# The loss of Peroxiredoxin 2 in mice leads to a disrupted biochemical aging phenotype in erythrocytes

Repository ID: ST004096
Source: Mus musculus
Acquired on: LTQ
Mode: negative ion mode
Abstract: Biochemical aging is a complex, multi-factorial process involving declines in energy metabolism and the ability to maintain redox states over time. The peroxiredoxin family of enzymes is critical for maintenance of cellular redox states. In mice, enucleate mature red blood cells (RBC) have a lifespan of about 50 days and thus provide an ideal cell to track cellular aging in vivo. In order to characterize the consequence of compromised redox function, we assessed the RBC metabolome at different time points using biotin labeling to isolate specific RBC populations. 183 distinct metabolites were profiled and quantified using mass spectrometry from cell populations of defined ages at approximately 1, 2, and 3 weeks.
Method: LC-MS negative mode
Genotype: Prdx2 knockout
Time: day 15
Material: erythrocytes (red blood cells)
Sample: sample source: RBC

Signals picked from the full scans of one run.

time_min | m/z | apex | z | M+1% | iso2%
5.79 | 529.1 | 4.2e3 | - | - | -
5.79 | 156.2 | 4.2e3 | - | - | -
5.80 | 680.0 | 1.4e4 | 1 | 60 | -
5.80 | 731.5 | 1.1e4 | - | - | -
5.80 | 804.1 | 1.0e4 | - | - | -
5.80 | 383.3 | 8.2e3 | - | - | -
5.80 | 709.5 | 8.1e3 | - | - | -
5.80 | 287.4 | 8.0e3 | - | - | -
5.80 | 667.4 | 7.9e3 | - | - | -
5.80 | 871.0 | 7.8e3 | - | - | -
5.80 | 497.4 | 7.2e3 | - | - | -
5.80 | 426.3 | 7.0e3 | - | - | -
5.80 | 653.7 | 5.2e3 | - | - | -
5.80 | 704.5 | 4.9e3 | - | - | -
5.80 | 484.3 | 3.5e3 | - | - | -
5.80 | 901.5 | 3.4e3 | - | - | -
5.80 | 781.1 | 3.4e3 | - | - | -
5.80 | 506.5 | 1.6e4 | - | - | -
5.80 | 804.6 | 9.4e3 | - | - | -
5.80 | 314.3 | 8.2e3 | - | - | -
5.80 | 240.3 | 6.7e3 | - | - | -
5.80 | 596.1 | 6.2e3 | - | - | -
5.80 | 142.2 | 5.8e3 | - | - | -
5.80 | 597.3 | 5.0e3 | - | - | -
5.81 | 399.0 | 1.5e4 | - | - | -
5.81 | 661.7 | 1.3e4 | - | - | -
5.81 | 618.7 | 1.1e4 | - | - | -
5.81 | 880.1 | 1.0e4 | - | - | -
5.81 | 816.5 | 8.4e3 | - | - | -
5.81 | 820.0 | 7.2e3 | - | - | -
5.81 | 226.3 | 6.6e3 | - | - | -
5.81 | 302.3 | 6.2e3 | - | - | -
5.81 | 849.2 | 5.9e3 | - | - | -
5.81 | 378.4 | 4.9e3 | - | - | -
5.81 | 274.2 | 4.6e3 | - | - | -
5.81 | 707.7 | 4.1e3 | - | - | -
5.82 | 148.1 | 1.3e4 | - | - | -
5.82 | 420.5 | 1.2e4 | - | - | -
5.82 | 451.5 | 1.2e4 | - | - | -
5.82 | 358.9 | 1.1e4 | - | - | -
